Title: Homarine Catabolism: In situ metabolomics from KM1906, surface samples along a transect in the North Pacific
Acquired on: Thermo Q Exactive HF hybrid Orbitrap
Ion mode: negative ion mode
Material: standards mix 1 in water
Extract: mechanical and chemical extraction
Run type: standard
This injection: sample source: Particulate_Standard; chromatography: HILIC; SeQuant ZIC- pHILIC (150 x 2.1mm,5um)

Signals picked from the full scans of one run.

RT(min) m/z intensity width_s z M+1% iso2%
14.17 176.926 1.1e5 8 - - -
14.17 350.899 1.0e5 21 - - -
14.17 456.808 5.8e4 8 - - -
14.19 456.848 9.5e4 25 - - -
14.19 218.944 7.3e4 8 - - -
14.20 256.970 1.5e5 11 - - -
14.20 271.925 1.2e5 24 - - -
14.22 215.056 7.8e4 11 - - -
14.22 135.970 4.8e4 17 - - -
14.23 105.935 9.5e4 108 - - -
14.23 61.036 7.4e4 7 - - -
14.23 149.008 6.8e4 8 - - -
14.23 286.924 6.4e4 9 - - -
14.23 188.956 6.1e4 12 - - -
14.25 148.963 2.2e5 10 - - -
14.26 226.941 3.6e5 13 - - -
14.26 61.001 3.1e5 30 - - -
14.26 156.935 1.8e5 10 - - -
14.26 314.889 1.3e5 11 - - -
14.26 340.941 8.1e4 15 - - -
14.26 337.897 6.2e4 8 - - -
14.26 116.933 5.3e4 7 - - -
14.26 126.904 4.8e4 7 - - -
14.28 400.907 1.8e5 13 - - -
14.28 418.918 1.0e5 8 - - -
14.30 272.883 2.5e5 22 - - -
14.30 114.935 1.0e5 7 - - -
14.30 143.070 7.0e4 13 - - -
14.30 161.045 4.6e4 8 - - -
14.30 144.974 4.6e4 8 - - -
14.31 311.169 7.8e4 21 - - -
14.31 206.163 6.4e4 7 - - -
14.31 165.040 4.7e4 10 - - -
14.34 91.029 3.3e5 4 - - -
14.34 145.051 3.2e5 4 - - -
14.34 133.013 2.9e5 19 - - -
14.34 130.040 2.1e5 4 - - -
14.34 163.062 2.0e5 5 - - -
14.34 171.067 2.0e5 7 - - -
14.34 186.078 1.2e5 10 - - -
14.34 107.024 1.1e5 10 - - -
14.34 187.061 1.0e5 8 - - -
14.34 177.077 7.1e4 6 - - -
14.37 124.050 9.3e4 8 - - -
14.37 125.035 5.8e4 11 - - -
14.39 114.018 7.4e4 13 - - -
14.39 370.868 7.1e4 7 - - -
14.41 293.045 2.3e5 12 - - -
14.41 199.007 5.9e4 27 - - -
14.42 141.000 2.7e5 95 - - -
14.42 174.961 9.9e4 13 - - -
14.42 396.865 8.4e4 17 - - -
14.42 93.019 8.4e4 5 - - -
14.42 187.097 6.5e4 13 - - -
14.42 123.918 5.2e4 16 - - -
14.44 118.040 2.0e5 3 - - -
14.44 123.963 6.1e4 19 - - -
14.47 61.017 3.1e5 9 - - -
14.47 101.060 2.9e5 81 - - -
14.47 212.235 1.5e5 18 - - -
14.47 148.112 9.8e4 19 - - -
14.49 211.912 2.2e5 15 - - -
14.49 157.011 1.0e5 29 - - -
14.49 212.240 7.5e4 9 - - -
14.50 129.091 2.0e5 51 - - -
14.50 257.924 7.5e4 9 - - -
14.50 311.902 7.4e4 9 - - -
14.50 339.904 5.7e4 6 - - -
14.52 227.201 6.6e4 22 - - -
14.52 337.907 6.3e4 8 - - -
14.52 63.961 5.9e4 5 - - -
14.52 170.027 5.6e4 6 - - -
14.53 212.876 1.4e5 20 - - -
14.53 436.857 1.3e5 25 - - -
14.53 212.131 1.3e5 57 - - -
14.56 148.051 1.9e5 11 - - -
14.56 81.045 1.6e5 25 - - -
14.56 186.078 1.2e5 9 - - -
14.56 138.066 1.0e5 8 - - -
14.56 300.904 8.6e4 23 - - -
14.56 187.062 7.3e4 8 - - -
14.56 143.070 6.1e4 8 - - -
14.58 227.031 9.8e4 21 - - -
14.58 112.984 7.6e4 11 - - -
14.58 108.019 6.9e4 9 - - -
14.58 66.008 6.6e4 9 - - -
14.58 123.918 5.2e4 11 - - -
14.59 235.121 6.6e4 7 - - -
14.59 187.097 5.3e4 8 - - -
14.61 188.939 1.7e5 75 - - -
14.61 131.035 1.6e5 14 - - -
14.61 157.051 1.5e5 25 - - -
14.61 212.017 1.4e5 61 - - -
14.61 311.169 8.5e4 24 - - -
14.61 144.974 6.7e4 11 - - -
14.61 123.963 5.1e4 9 - - -
14.63 189.040 1.4e5 19 - - -
14.64 61.017 2.0e5 9 - - -
14.64 228.931 2.0e5 56 - - -
14.64 135.035 6.8e4 12 - - -
14.64 259.964 6.6e4 10 - - -
14.67 234.921 1.0e5 77 - - -
14.67 63.961 5.4e4 8 - - -
14.69 286.975 1.4e5 9 - - -
14.69 227.034 9.7e4 14 - - -
14.69 112.998 9.3e4 19 - - -
14.69 340.931 8.8e4 14 - - -
14.69 157.086 4.8e4 4 - - -
14.72 227.201 7.4e4 11 - - -
14.72 143.070 5.9e4 14 - - -
14.74 148.051 3.1e5 5 - - -
14.74 120.056 3.0e5 6 - - -
14.74 136.051 2.6e5 6 - - -
14.74 92.024 2.5e5 8 - - -
14.74 134.035 2.4e5 6 - - -
14.74 171.067 2.1e5 6 - - -
14.74 159.067 2.0e5 6 - - -
14.74 175.061 1.7e5 22 - - -
14.74 133.051 1.6e5 17 - - -
14.74 125.034 8.3e4 4 - - -
14.74 144.056 5.9e4 4 - - -
14.75 293.891 7.1e4 6 - - -
14.75 95.984 6.7e4 10 - - -
14.75 149.008 6.2e4 11 - - -
14.77 100.984 3.4e5 46 - - -
14.77 145.051 3.1e5 6 - - -
14.77 189.077 1.2e5 4 - - -
14.77 162.066 1.1e5 5 - - -
14.77 366.927 9.5e4 24 - - -
14.77 65.997 8.6e4 9 - - -
14.77 311.902 8.3e4 28 - - -
14.77 161.045 7.9e4 20 - - -
14.77 387.833 7.0e4 14 - - -
14.77 173.045 6.3e4 4 - - -
14.77 100.039 4.8e4 9 - - -
14.78 61.001 3.0e5 40 - - -
14.78 134.046 6.3e4 15 - - -
14.78 386.832 6.1e4 8 - - -
14.80 174.954 3.1e5 175 - - -
14.80 175.024 2.1e5 12 - - -
14.80 156.943 1.4e5 33 - - -
14.80 233.924 1.4e5 20 - - -
14.80 199.006 7.9e4 14 - - -
14.80 308.855 7.1e4 12 - - -
14.80 187.097 6.5e4 5 - - -
14.80 144.974 6.0e4 5 - - -
14.81 458.840 1.0e5 34 - - -
14.81 388.832 9.6e4 13 - - -
14.81 162.956 5.6e4 9 - - -
14.83 237.871 2.9e5 25 - - -
14.83 288.950 2.0e5 75 - - -
14.83 313.931 1.3e5 23 - - -
14.83 317.848 9.6e4 23 - - -
14.83 306.857 8.3e4 25 - - -
14.83 420.855 8.3e4 28 - - -
14.83 337.897 6.8e4 15 - - -
14.85 318.848 2.0e5 27 - - -
14.85 61.115 1.9e5 35 - - -
14.85 227.057 6.9e4 14 - - -
14.85 158.016 5.7e4 16 - - -
14.86 238.870 3.3e5 28 - - -
14.86 118.040 1.9e5 11 - - -
14.86 316.847 1.6e5 30 - - -
14.86 162.893 1.3e5 33 - - -
14.88 234.872 2.8e5 26 - - -
14.88 315.848 1.7e5 24 - - -
14.88 314.848 9.3e4 30 - - -
14.88 161.893 6.3e4 17 - - -
14.88 389.833 6.2e4 8 - - -
14.88 128.034 4.4e4 6 - - -
14.89 242.873 2.0e5 23 - - -
14.89 227.035 1.1e5 42 - - -
14.89 312.849 1.1e5 10 - - -
14.89 390.833 1.0e5 25 - - -
14.89 310.855 1.0e5 17 - - -
14.89 384.834 8.3e4 12 - - -
14.91 309.856 9.7e4 28 - - -
14.91 314.858 7.2e4 10 - - -
14.91 297.917 6.1e4 11 - - -
14.93 220.936 7.1e4 21 - - -
14.94 159.893 9.2e4 22 - - -
14.94 135.035 6.6e4 8 - - -
14.94 123.963 5.5e4 20 - - -
14.96 236.870 2.0e5 26 - - -
14.96 124.051 1.1e5 7 - - -
14.96 160.892 8.9e4 26 - - -
14.96 295.995 8.6e4 14 - - -
14.96 136.947 5.4e4 8 - - -
14.97 239.871 1.9e5 23 - - -
14.97 154.998 1.7e5 15 - - -
14.97 312.856 1.2e5 18 - - -
14.97 156.894 1.0e5 20 - - -
14.97 450.948 9.4e4 9 - - -
14.97 158.892 9.2e4 21 - - -
14.97 259.921 6.7e4 17 - - -
14.97 138.941 5.7e4 8 - - -
14.97 61.036 4.5e4 10 - - -
14.97 140.977 4.4e4 8 - - -
14.99 121.051 2.1e5 6 - - -
14.99 157.051 1.5e5 8 - - -
14.99 371.974 1.4e5 14 - - -
14.99 125.035 1.0e5 8 - - -
14.99 173.082 7.9e4 6 - - -
14.99 108.019 7.8e4 6 - - -
14.99 164.895 6.2e4 10 - - -
14.99 102.055 4.8e4 7 - - -
15.00 293.997 2.9e5 14 - - -
15.00 61.017 1.3e5 12 - - -
15.00 213.001 9.5e4 10 - - -
15.00 320.850 8.0e4 24 - - -
15.00 146.024 7.0e4 27 - - -
15.02 61.017 2.1e5 6 - - -
15.04 103.002 5.3e4 18 - - -
15.05 147.029 1.3e5 16 - - -
15.05 387.833 5.0e4 9 - - -
15.05 388.832 4.9e4 8 - - -
15.07 228.070 3.6e5 4 - - -
15.07 117.018 2.9e5 25 - - -
15.07 156.996 2.6e5 5 - - -
15.07 473.283 2.0e5 5 - - -
15.07 284.268 1.9e5 18 - - -
15.07 325.184 1.6e5 6 - - -
15.07 311.169 1.5e5 7 - - -
15.07 293.176 1.0e5 11 - - -
15.07 128.034 8.6e4 11 - - -
15.07 100.039 6.0e4 20 - - -
15.07 161.008 5.8e4 13 - - -
15.07 135.970 4.6e4 7 - - -
15.08 359.880 4.9e4 8 - - -
15.10 227.057 6.4e4 28 - - -
15.11 212.132 1.3e5 90 - - -
15.11 215.009 6.6e4 9 - - -
15.13 74.024 6.9e4 44 - - -
15.13 202.073 5.8e4 6 - - -
15.13 93.017 5.2e4 12 - - -
15.14 148.051 2.7e5 11 - - -
15.14 175.061 1.3e5 7 - - -
15.14 111.055 1.2e5 7 - - -
15.14 111.936 8.0e4 41 - - -
15.16 68.013 3.7e5 9 - - -
15.16 82.029 3.5e5 6 - - -
15.16 65.013 3.0e5 6 - - -
15.16 136.051 2.9e5 8 - - -
15.16 92.024 2.7e5 12 - - -
15.16 65.997 2.4e5 6 - - -
15.16 163.062 2.4e5 9 - - -
15.16 105.045 2.2e5 8 - - -
15.16 82.040 1.9e5 18 - - -
15.16 150.066 1.8e5 8 - - -
15.16 171.067 1.7e5 9 - - -
15.16 124.051 1.7e5 7 - - -
15.16 107.024 1.6e5 9 - - -
15.16 138.066 1.4e5 6 - - -
15.16 110.035 1.4e5 8 - - -
15.16 108.019 1.4e5 5 - - -
15.16 186.078 1.3e5 7 - - -
15.16 137.035 1.1e5 11 - - -
15.16 125.035 1.1e5 9 - - -
15.16 111.019 1.1e5 11 - - -
15.16 149.046 1.0e5 7 - - -
15.16 161.045 9.7e4 11 - - -
15.16 97.040 9.7e4 5 - - -
15.16 177.077 9.3e4 17 - - -
15.16 99.019 8.9e4 7 - - -
15.16 198.078 8.7e4 9 - - -
15.16 67.029 7.2e4 6 - - -
15.16 123.019 6.9e4 6 - - -
15.16 146.071 6.7e4 15 - - -
15.16 173.046 6.3e4 8 - - -
15.16 160.051 6.2e4 15 - - -
15.16 294.904 5.6e4 8 - - -
15.17 155.946 1.8e5 88 - - -
15.19 337.898 7.6e4 18 - - -
15.19 216.921 6.6e4 13 - - -
15.20 122.035 2.1e5 10 - - -
15.20 147.067 1.5e5 10 - - -
15.20 234.932 1.2e5 43 - - -
15.20 116.982 1.1e5 69 - - -
15.20 162.066 1.1e5 6 - - -
15.20 121.040 9.9e4 7 - - -
15.20 90.009 7.7e4 15 - - -
15.20 201.077 5.1e4 8 - - -
15.22 259.022 9.2e4 24 - - -
15.22 102.055 6.9e4 6 - - -
15.22 337.907 6.4e4 7 - - -
15.22 287.954 5.2e4 8 - - -
15.23 103.039 9.6e4 18 - - -
15.23 370.869 8.8e4 16 - - -
15.23 266.056 8.6e4 33 - - -
15.23 366.927 8.2e4 25 - - -
15.23 300.904 5.2e4 11 - - -
15.25 174.961 9.7e4 54 - - -
15.25 144.974 7.9e4 65 - - -
15.25 112.984 6.5e4 19 - - -
15.25 63.961 5.2e4 31 - - -
15.28 176.895 7.9e4 8 - - -
15.28 190.073 5.1e4 5 - - -
15.29 235.953 2.2e5 87 - - -
15.29 259.921 7.5e4 20 - - -
15.31 133.051 1.4e5 5 - - -
15.31 189.077 1.1e5 29 - - -
15.31 186.078 1.0e5 4 - - -
15.31 72.008 8.2e4 11 - - -
15.31 212.235 6.7e4 6 - - -
15.31 135.035 5.4e4 24 - - -
15.32 398.873 1.1e5 120 - - -
15.32 189.040 5.5e4 11 - - -
15.34 208.934 1.0e5 15 - - -
15.34 128.034 4.9e4 19 - - -
15.36 215.083 7.0e4 14 - - -
15.36 157.086 6.7e4 6 - - -
15.37 130.022 9.3e4 5 - - -
15.37 187.097 6.3e4 36 - - -
15.37 359.880 6.0e4 8 - - -
15.40 186.933 7.7e4 13 - - -
15.40 299.913 5.6e4 6 - - -
15.42 63.999 1.1e5 45 - - -
15.42 174.012 5.7e4 14 - - -
15.43 312.899 6.5e4 6 - - -
15.43 93.016 6.1e4 7 - - -
15.43 135.970 5.1e4 18 - - -
15.45 360.888 5.7e4 5 - - -
15.46 120.056 2.5e5 4 - - -
15.46 159.067 2.0e5 4 - - -
15.46 121.051 1.9e5 5 - - -
15.46 131.035 1.9e5 9 - - -
15.46 171.067 1.7e5 7 - - -
15.46 130.040 1.7e5 4 - - -
15.46 133.051 1.5e5 6 - - -
15.46 110.035 9.5e4 4 - - -
15.46 146.071 8.0e4 6 - - -
15.46 111.019 7.0e4 6 - - -
15.46 198.078 6.7e4 5 - - -
15.46 138.940 5.6e4 6 - - -
15.48 118.040 1.9e5 16 - - -
15.48 186.078 9.4e4 4 - - -
15.48 66.008 8.8e4 6 - - -
15.48 121.040 8.3e4 4 - - -
15.48 108.019 7.1e4 6 - - -
15.48 394.974 6.2e4 8 - - -
15.48 100.039 5.8e4 10 - - -
15.48 173.082 4.9e4 4 - - -
15.49 72.992 8.9e4 159 - - -
15.49 420.855 8.3e4 59 - - -
15.49 112.998 5.4e4 21 - - -
15.49 227.202 5.3e4 8 - - -
15.49 140.977 4.5e4 13 - - -
15.51 292.891 2.4e5 193 - - -
15.51 146.024 6.4e4 14 - - -
15.51 293.176 5.5e4 20 - - -
15.51 112.984 4.3e4 7 - - -
15.54 212.017 1.1e5 21 - - -
15.57 61.017 2.9e5 9 - - -
15.57 211.911 1.4e5 9 - - -
15.57 212.236 9.8e4 14 - - -
15.57 74.024 6.8e4 30 - - -
15.57 299.913 4.9e4 5 - - -
15.59 90.008 1.4e5 4 - - -
15.59 121.040 1.0e5 21 - - -
15.59 215.009 6.9e4 17 - - -
15.59 234.872 5.8e4 8 - - -
15.60 196.909 1.2e5 58 - - -
15.60 98.955 5.6e4 9 - - -
15.60 67.029 5.4e4 7 - - -
15.62 280.903 1.1e5 46 - - -
15.62 518.850 5.1e4 12 - - -
15.67 212.016 9.9e4 7 - - -
15.68 118.040 3.4e5 4 - - -
15.68 136.051 3.2e5 6 - - -
15.68 120.056 3.0e5 10 - - -
15.68 148.051 2.8e5 11 - - -
15.68 131.035 2.8e5 7 - - -
15.68 105.045 2.7e5 10 - - -
15.68 130.040 2.7e5 5 - - -
15.68 122.035 2.4e5 6 - - -
15.68 82.029 2.3e5 9 - - -
15.68 150.066 2.0e5 6 - - -
15.68 147.067 1.9e5 12 - - -
15.68 175.061 1.9e5 7 - - -
15.68 123.055 1.8e5 15 - - -
15.68 138.066 1.3e5 22 - - -
15.68 173.082 1.2e5 8 - - -
15.68 149.046 1.2e5 11 - - -
15.68 227.032 9.6e4 29 - - -
15.68 125.034 9.3e4 19 - - -
15.68 173.046 9.1e4 39 - - -
15.68 146.071 7.6e4 8 - - -
15.68 152.045 6.1e4 6 - - -
15.68 184.062 5.5e4 10 - - -
15.68 113.060 5.1e4 7 - - -
15.70 111.055 9.6e4 21 - - -
15.70 132.029 5.7e4 10 - - -
15.70 152.034 4.3e4 7 - - -
15.71 227.036 9.7e4 10 - - -
15.71 380.862 8.9e4 23 - - -
15.71 143.070 7.6e4 46 - - -
15.73 114.933 1.7e5 91 - - -
15.73 186.933 1.0e5 22 - - -
15.73 157.011 1.0e5 57 - - -
15.73 227.057 8.3e4 23 - - -
